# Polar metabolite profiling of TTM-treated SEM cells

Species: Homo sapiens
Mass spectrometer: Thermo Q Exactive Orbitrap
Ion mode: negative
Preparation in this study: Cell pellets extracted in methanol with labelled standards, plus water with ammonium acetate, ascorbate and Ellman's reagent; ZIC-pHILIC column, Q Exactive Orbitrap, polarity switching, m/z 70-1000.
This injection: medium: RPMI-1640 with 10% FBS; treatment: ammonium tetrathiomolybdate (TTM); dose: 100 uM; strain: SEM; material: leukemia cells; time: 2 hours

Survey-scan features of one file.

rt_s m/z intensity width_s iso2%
425 171.041 3.4e6 16 -
425 166.054 2.0e6 83 -
425 351.073 1.2e6 23 -
425 187.097 6.2e5 17 -
425 254.066 5.8e5 22 -
425 403.088 4.6e5 27 -
425 232.054 4.0e5 23 -
425 273.025 3.9e5 28 -
425 118.004 3.8e5 46 -
425 185.045 3.6e5 51 -
425 343.030 3.6e5 14 -
425 244.046 3.4e5 17 -
425 453.088 3.2e5 24 -
425 460.899 3.2e5 17 -
425 145.050 3.1e5 25 -
425 284.077 3.1e5 10 -
425 439.035 2.9e5 12 -
425 238.035 2.9e5 14 -
425 346.077 2.9e5 15 -
425 153.030 2.6e5 12 -
425 157.014 2.4e5 12 -
425 371.062 2.3e5 14 -
425 449.092 2.3e5 12 -
425 236.077 1.9e5 21 -
426 177.040 3.2e6 60 -
426 335.042 1.6e6 21 -
426 437.073 9.8e5 28 -
426 363.056 9.5e5 24 -
426 377.072 8.5e5 36 -
426 324.065 6.5e5 16 -
426 243.014 5.5e5 25 -
426 85.029 5.4e5 28 -
426 279.072 4.6e5 27 -
426 334.046 4.2e5 12 -
426 318.082 3.8e5 28 -
426 212.056 3.5e5 41 -
426 263.076 3.3e5 22 -
426 226.035 3.0e5 15 -
426 239.019 3.0e5 27 -
426 211.024 2.5e5 12 -
426 401.072 2.5e5 17 -
426 409.079 2.5e5 13 -
427 201.051 4.3e5 21 -
427 337.077 3.9e5 28 -
427 304.067 3.6e5 31 -
427 248.077 3.5e5 27 -
427 100.985 3.1e5 35 -
427 293.087 3.0e5 31 -
427 407.082 2.7e5 16 -
427 393.104 2.7e5 12 -
427 283.045 2.6e5 10 -
427 372.970 2.6e5 12 -
429 247.045 2.8e6 32 -
429 277.056 1.7e6 31 -
429 175.024 1.6e6 20 -
429 237.061 1.5e6 68 -
429 171.030 1.2e6 23 -
429 120.070 1.2e6 14 -
429 271.045 1.2e6 25 -
429 333.082 1.1e6 22 -
429 139.999 8.4e5 18 -
429 363.093 7.8e5 29 -
429 245.030 7.8e5 25 -
429 343.067 6.3e5 23 -
429 334.077 5.9e5 19 -
429 139.040 5.1e5 31 -
429 276.072 5.1e5 38 -
429 264.072 5.0e5 27 -
429 405.067 3.7e5 37 -
429 405.083 3.7e5 18 -
429 288.043 3.7e5 18 -
429 253.035 3.6e5 19 -
429 330.083 3.1e5 25 -
429 142.051 3.0e5 30 -
429 195.029 2.7e5 10 -
429 196.025 2.5e5 15 -
429 130.051 2.4e5 16 -
429 169.050 2.2e5 9 -
430 217.035 2.9e6 38 -
430 215.019 2.6e6 15 -
430 213.040 2.5e6 12 -
430 289.028 2.5e6 17 -
430 331.067 2.5e6 15 -
430 229.035 1.3e6 24 -
430 303.072 1.2e6 48 -
430 259.045 1.2e6 27 -
430 361.077 9.8e5 27 -
430 221.030 8.1e5 25 -
430 306.052 7.9e5 17 -
430 113.024 7.3e5 16 -
430 445.098 7.0e5 13 -
430 155.035 6.1e5 31 -
430 237.124 6.1e5 49 -
430 458.901 6.0e5 25 -
430 245.038 5.5e5 24 -
430 137.024 5.2e5 34 -
430 141.019 4.9e5 20 -
430 181.014 4.8e5 10 -
430 140.035 4.6e5 51 -
430 206.067 4.4e5 50 -
